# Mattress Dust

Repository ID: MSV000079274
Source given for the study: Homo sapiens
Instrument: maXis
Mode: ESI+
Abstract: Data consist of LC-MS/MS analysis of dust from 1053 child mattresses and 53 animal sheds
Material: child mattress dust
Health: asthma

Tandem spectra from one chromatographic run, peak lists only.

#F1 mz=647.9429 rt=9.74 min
133.085 100
134.088 16
144.076 85
166.090 79
177.111 96
188.102 29
210.116 21
221.136 52
265.162 17
289.159 16
333.187 49
377.212 66
378.215 14
419.222 19
421.240 52
427.300 14
457.308 16
471.327 14
485.344 15

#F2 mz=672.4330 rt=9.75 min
133.085 3
144.074 4
166.087 5
177.111 3
188.101 1
210.115 2
221.136 2
283.259 3
421.237 2
628.404 2
628.913 4
629.399 2
672.433 100

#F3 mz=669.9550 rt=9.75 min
117.092 33
133.086 76
144.076 66
166.088 31
177.111 85
188.098 45
210.112 40
232.126 28
265.158 28
283.260 100
284.266 34
333.193 34
377.213 41
419.215 42
421.246 42
628.403 76
628.903 79
637.389 26
657.374 27

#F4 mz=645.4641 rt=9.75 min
102.066 9
131.070 15
133.085 100
135.098 12
144.075 67
166.089 47
177.111 70
188.101 21
199.096 11
210.116 15
219.124 10
221.135 22
311.294 16
313.306 10
333.187 21
377.213 22
378.209 9
419.226 25
421.239 15
463.242 11
471.337 10
529.356 10

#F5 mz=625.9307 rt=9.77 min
117.091 14
133.086 100
144.076 83
166.088 39
177.111 76
188.102 20
210.115 18
221.137 47
289.160 27
333.187 45
375.199 15
377.212 49
378.218 16
385.251 17
413.283 14
419.223 18
421.240 26
427.309 13
463.259 22
471.329 14
569.314 14
613.342 15

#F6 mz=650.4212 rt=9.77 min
133.084 4
144.075 3
166.087 3
377.217 3
647.470 92
648.472 56
650.421 100

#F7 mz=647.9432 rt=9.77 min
133.084 100
144.076 51
161.114 16
166.087 46
177.110 72
188.101 53
210.118 26
221.138 29
276.153 20
311.291 23
333.187 44
349.183 16
357.335 15
377.213 47
415.257 15
419.225 16
421.239 24
606.392 27
646.059 73
646.396 29

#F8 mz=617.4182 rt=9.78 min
133.087 100
144.077 67
166.087 30
177.113 83
221.136 37
289.156 37
377.216 47
441.319 44
457.306 33
613.337 32
614.379 32
615.383 32

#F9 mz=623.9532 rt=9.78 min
102.066 15
133.085 90
144.077 71
155.099 14
166.089 65
175.095 15
177.111 100
178.115 24
188.102 56
199.094 18
210.113 22
221.138 43
232.125 14
283.263 34
313.304 16
331.171 19
333.187 41
377.212 54
421.241 40
457.309 20
569.314 15
613.335 15

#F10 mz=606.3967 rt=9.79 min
133.086 2
144.076 2
166.090 1
177.112 1
188.101 1
210.111 1
221.136 1
289.161 1
333.188 1
377.212 1
413.297 1
421.240 1
427.304 1
457.314 1
569.320 1
603.444 14
603.892 1
604.448 10
606.396 100

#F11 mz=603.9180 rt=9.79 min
117.092 20
133.086 100
144.075 75
166.088 92
177.112 90
188.101 28
210.115 21
221.136 27
232.127 20
265.163 17
289.160 27
331.175 16
333.186 66
377.214 49
419.224 26
421.238 46
569.316 22

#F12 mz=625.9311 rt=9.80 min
124.078 18
133.086 100
135.098 13
144.076 36
155.179 20
166.089 41
177.111 70
188.100 53
283.173 14
283.261 72
284.267 17
289.161 20
311.292 16
333.186 28
375.203 15
377.217 32
413.285 16
419.226 14
421.242 26
471.310 14
569.315 17

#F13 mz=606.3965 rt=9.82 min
133.085 3
144.077 2
166.090 2
177.113 2
603.445 59
604.447 44
606.397 100

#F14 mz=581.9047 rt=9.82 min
133.086 92
144.076 40
166.090 54
177.111 100
178.116 26
188.100 50
210.113 16
221.140 44
227.204 19
232.127 20
283.263 40
289.161 27
305.156 15
333.189 85
377.216 56
419.232 16
421.239 29
471.326 15
485.346 15
523.274 15

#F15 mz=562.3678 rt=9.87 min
133.086 2
144.076 2
166.087 2
177.111 4
333.186 2
377.212 2
559.416 51
560.420 49
562.367 100

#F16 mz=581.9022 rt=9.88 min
133.086 100
177.112 48
287.150 28
311.294 35
333.184 41
375.195 31
377.211 49
378.210 41
540.862 44

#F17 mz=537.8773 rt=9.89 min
102.065 15
133.086 92
144.075 72
166.090 49
177.111 100
188.100 21
210.116 15
221.137 17
283.261 15
289.163 16
331.166 16
333.185 42
334.191 16
377.215 55
378.222 26
421.237 17
422.245 19
441.314 26
465.271 16
481.262 24
507.273 16
525.281 21

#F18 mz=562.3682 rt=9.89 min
133.088 5
144.075 3
166.087 3
177.111 3
188.104 2
333.188 3
377.211 2
419.218 2
559.416 59
560.420 47
562.367 100

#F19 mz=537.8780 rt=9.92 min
122.065 16
133.086 88
144.076 80
166.087 29
177.113 100
188.100 41
199.091 16
221.140 36
289.161 23
331.179 18
333.187 48
375.196 17
377.214 50
378.217 16
391.188 21
395.210 21
413.285 18
419.228 33
421.244 29
465.261 19
481.263 19
525.284 33

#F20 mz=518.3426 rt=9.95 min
133.086 7
144.077 6
177.111 4
377.211 6
481.257 3
515.391 73
516.394 60
518.341 100

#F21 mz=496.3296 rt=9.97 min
133.083 7
144.077 5
177.112 5
377.213 7
378.218 4
381.276 5
493.327 3
494.320 4
496.329 100

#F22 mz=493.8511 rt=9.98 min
133.086 100
144.078 49
166.087 97
177.110 57
188.103 52
221.141 71
333.188 46
429.285 54
481.258 82

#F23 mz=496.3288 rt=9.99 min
133.083 8
166.087 6
177.111 6
481.257 9
496.328 100

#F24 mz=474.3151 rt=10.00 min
133.087 7
177.113 8
471.362 65
472.366 31
474.314 100

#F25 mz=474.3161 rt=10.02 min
144.076 13
471.362 64
472.368 52
474.315 100

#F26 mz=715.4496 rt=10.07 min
133.085 5
144.076 8
166.088 9
177.111 5
188.104 6
210.117 4
221.134 4
311.292 32
312.293 4
421.239 5
715.452 100

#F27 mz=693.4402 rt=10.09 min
133.084 6
144.076 8
166.089 11
177.114 11
188.103 7
311.294 45
312.295 17
421.236 6
693.437 100

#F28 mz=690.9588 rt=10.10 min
133.085 20
144.076 18
166.087 14
177.111 20
311.292 100
312.293 39
333.187 12
377.213 12

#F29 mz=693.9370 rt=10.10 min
133.087 9
144.073 21
177.109 20
221.136 10
311.292 56
312.294 14
377.209 16
693.938 100

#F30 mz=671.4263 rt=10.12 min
144.074 5
177.111 3
188.101 3
311.292 52
312.294 16
377.215 3
421.240 5
671.423 100

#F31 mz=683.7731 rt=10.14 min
133.086 77
144.076 55
166.087 100
177.110 97
188.102 39
210.115 56
221.139 33
222.142 29
232.125 21
289.156 25
333.185 20
375.202 28
377.214 49
419.224 19
421.238 40
649.406 38
649.908 21
657.360 32
680.426 37
680.947 22

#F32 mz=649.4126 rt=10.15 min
133.086 9
144.074 5
177.111 10
311.292 45
312.298 12
313.299 4
377.221 6
647.452 4
649.414 100

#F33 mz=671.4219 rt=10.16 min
131.068 7
133.085 19
144.076 10
166.089 17
177.108 15
188.100 14
210.118 9
221.114 5
221.139 8
232.130 5
254.142 5
311.293 6
312.297 5
333.184 7
376.194 6
377.216 8
419.222 8
421.240 8
471.250 5
543.377 5
657.370 6
671.419 100

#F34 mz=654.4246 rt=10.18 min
133.085 59
144.075 100
166.089 73
177.112 75
188.101 63
210.113 42
221.135 38
243.123 18
287.146 18
311.292 22
333.188 56
375.202 17
377.214 41
419.224 25
421.243 30
437.229 16
441.323 17
481.257 17
527.395 16
543.392 19
650.922 17

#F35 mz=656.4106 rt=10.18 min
133.086 17
144.076 15
166.088 13
175.097 4
177.110 10
188.102 7
210.117 5
221.134 5
232.125 6
254.141 4
276.154 4
289.165 4
311.293 4
333.186 5
375.198 4
377.213 7
421.241 8
469.346 5
613.340 4
656.412 100

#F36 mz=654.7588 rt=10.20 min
133.086 100
134.089 20
144.075 97
166.088 81
177.111 84
188.101 86
210.115 35
221.139 70
232.125 40
254.141 22
265.162 23
289.160 25
331.173 19
333.189 32
377.214 77
419.217 30
421.241 48
465.265 30
557.400 19

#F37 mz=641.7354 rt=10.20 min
133.085 12
144.077 23
166.088 12
177.110 10
178.112 5
188.100 7
210.116 7
221.137 6
232.124 6
254.142 4
333.188 6
377.213 5
421.242 5
499.353 4
569.303 5
613.342 5
641.735 100

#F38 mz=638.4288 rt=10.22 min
117.091 18
133.085 100
144.076 81
155.099 16
166.090 60
177.112 89
188.103 46
210.113 20
221.138 37
243.119 16
331.173 17
333.183 39
375.198 20
377.214 47
419.219 29
421.237 37
443.291 18
515.356 16
551.293 18
635.414 19

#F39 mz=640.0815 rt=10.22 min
133.086 75
144.075 100
166.088 86
177.111 92
178.113 22
188.102 74
210.117 44
221.138 40
333.185 44
375.192 28
377.212 62
421.235 33
422.240 27
427.304 28
463.247 36
499.364 26
569.315 25

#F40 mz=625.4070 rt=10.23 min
124.079 19
133.085 100
144.075 63
166.088 82
177.110 65
188.101 36
210.113 24
221.135 31
254.138 25
314.244 18
333.187 47
377.211 50
419.221 17
421.236 33
471.330 18
485.345 16
527.390 21
545.372 16
613.335 20

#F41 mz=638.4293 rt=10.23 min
102.068 26
124.080 22
133.085 82
144.075 71
166.088 100
177.110 74
188.102 28
210.113 29
221.137 31
232.124 25
333.183 51
377.212 40
378.217 23
419.225 23
421.241 28
481.260 17
557.385 26
613.331 18
635.915 19

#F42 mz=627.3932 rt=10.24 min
133.084 21
144.074 17
166.088 19
177.110 14
188.101 14
210.113 10
221.137 10
232.128 11
235.786 7
333.188 8
377.214 11
419.226 7
421.240 11
465.266 8
513.370 11
613.334 7
627.391 100

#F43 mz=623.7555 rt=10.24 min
133.085 100
144.075 88
166.088 94
177.110 81
188.102 53
210.114 29
221.136 38
254.140 26
289.163 16
333.188 36
375.198 17
377.212 41
421.236 26
613.329 23

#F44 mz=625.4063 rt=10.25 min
133.085 100
144.076 92
166.089 68
177.111 77
188.102 43
210.113 37
221.139 24
331.175 21
333.184 59
377.212 57
419.218 24
421.236 44
463.249 31
513.375 27
613.339 21

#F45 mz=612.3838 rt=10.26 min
133.085 10
144.077 11
166.089 13
177.110 12
188.101 9
210.111 5
221.137 9
232.126 4
289.160 3
333.187 5
377.213 7
421.238 5
485.344 4
501.341 3
569.319 4
612.383 100

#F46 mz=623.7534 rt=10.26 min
133.085 100
144.075 71
166.090 39
177.109 75
188.100 45
210.116 23
221.136 20
232.126 19
254.145 22
289.157 19
333.187 36
375.197 17
377.213 37
391.194 18
419.224 15
421.235 25
463.250 16
515.362 18
557.398 18
613.338 21

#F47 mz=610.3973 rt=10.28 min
124.079 18
133.085 100
144.076 68
166.089 68
177.110 75
188.101 47
210.117 20
221.135 36
333.186 31
375.200 20
377.213 55
419.224 25
421.238 36
499.360 21
527.386 16
569.317 29
582.319 18

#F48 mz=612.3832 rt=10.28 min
133.085 16
144.077 12
166.088 8
177.111 16
188.102 6
210.112 6
221.135 6
232.124 5
254.137 4
276.156 3
333.183 7
375.191 4
377.211 8
419.225 4
421.237 5
569.308 4
612.383 100

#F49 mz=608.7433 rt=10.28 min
102.067 17
124.080 27
133.085 99
144.077 96
166.086 54
177.111 100
188.102 45
199.091 21
210.113 25
221.137 40
232.128 40
333.186 33
371.244 17
375.194 21
377.215 42
378.217 22
419.222 19
421.238 25
465.262 19
481.269 18
499.356 18
605.403 17

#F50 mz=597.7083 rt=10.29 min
133.086 10
144.076 10
166.088 12
177.111 14
188.102 9
221.138 4
289.164 4
333.186 8
375.194 6
377.212 8
378.213 4
419.226 7
421.238 8
507.281 4
513.369 4
569.306 6
597.708 100

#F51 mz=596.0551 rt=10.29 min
133.084 88
144.076 75
166.089 100
177.111 59
188.100 56
199.093 18
210.115 21
221.134 31
333.186 54
377.212 39
419.220 27
421.239 36
443.299 18
507.271 20
569.310 27

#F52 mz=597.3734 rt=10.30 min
133.085 17
144.074 17
166.089 11
177.111 12
188.101 10
199.092 5
210.110 7
221.138 5
289.158 5
333.185 6
377.212 15
421.238 10
485.348 4
597.373 100

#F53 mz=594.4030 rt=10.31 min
133.085 100
144.076 99
166.088 73
177.109 55
188.101 52
210.112 30
221.140 20
232.127 22
254.141 20
333.188 59
375.196 23
377.213 60
399.269 21
419.220 19
421.235 18
427.293 19
525.291 24

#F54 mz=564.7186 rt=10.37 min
117.094 27
133.085 90
144.076 100
166.089 64
177.112 58
188.101 50
210.115 22
221.137 48
232.130 20
289.162 18
333.186 33
377.216 71
421.238 52
525.279 26
543.395 19
551.308 32

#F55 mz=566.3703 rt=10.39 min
122.060 25
133.085 73
144.073 100
166.088 36
177.111 50
188.101 59
210.119 36
265.156 22
333.184 29
375.194 22
377.213 55
378.208 25
419.217 22
421.235 56
481.257 27

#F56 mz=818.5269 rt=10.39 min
133.084 10
144.076 8
166.088 8
177.111 6
188.101 7
210.116 5
221.136 2
254.135 2
314.242 4
333.186 3
377.205 3
419.221 3
421.238 3
469.340 2
508.263 2
525.278 2
557.408 2
733.527 2
789.431 2
816.045 8
816.557 4
818.526 100

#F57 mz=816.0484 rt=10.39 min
133.085 100
144.075 48
155.096 21
166.088 66
167.092 20
175.095 23
177.110 71
188.101 53
210.113 37
221.136 22
232.129 34
243.118 17
254.144 17
333.187 17
336.251 19
341.338 19
377.210 51
421.239 38
457.310 20
465.268 20
499.366 30
816.037 45

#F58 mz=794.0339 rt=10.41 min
117.089 19
133.084 100
144.075 57
157.083 12
166.088 28
177.111 68
188.100 31
210.114 31
221.136 19
232.127 15
254.142 21
265.161 15
289.156 11
333.186 14
341.336 13
377.210 15
385.364 12
419.221 18
421.237 25
499.351 10
789.439 12
794.035 27

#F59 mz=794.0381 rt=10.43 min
102.067 15
133.085 100
144.075 77
166.087 65
177.111 89
178.118 20
188.100 64
210.115 51
221.137 35
254.141 19
265.162 22
309.187 14
333.188 16
334.185 15
341.334 20
377.215 24
419.233 15
421.236 23
479.237 16
507.276 14
789.430 15
794.033 19

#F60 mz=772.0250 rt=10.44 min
131.067 14
133.086 94
134.089 18
144.075 100
166.090 83
177.111 81
178.113 15
188.101 57
210.114 29
221.137 51
232.125 24
243.118 15
254.139 16
289.159 19
331.170 14
333.183 30
358.267 14
377.213 42
385.366 24
421.237 38
463.254 22
772.024 37

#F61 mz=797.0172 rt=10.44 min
133.083 9
144.077 9
166.085 4
177.112 6
188.099 5
221.133 5
232.128 4
377.216 5
421.241 3
465.268 4
701.395 3
752.493 5
797.018 100

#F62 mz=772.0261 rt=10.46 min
131.071 14
133.085 100
144.077 77
166.090 76
167.086 14
177.111 81
188.099 47
210.116 35
221.137 38
222.143 18
232.129 17
254.144 19
276.161 18
333.191 31
341.336 17
375.193 15
377.213 49
419.220 22
421.244 35
639.352 14
689.516 14
772.019 26

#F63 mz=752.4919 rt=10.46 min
117.088 1
133.085 3
144.076 3
155.178 1
166.088 2
177.110 3
188.102 2
210.113 1
221.138 1
232.127 1
314.240 1
333.186 1
377.214 2
385.374 1
419.225 1
421.242 1
463.246 1
465.266 1
485.339 1
750.008 1
750.517 1
752.490 100
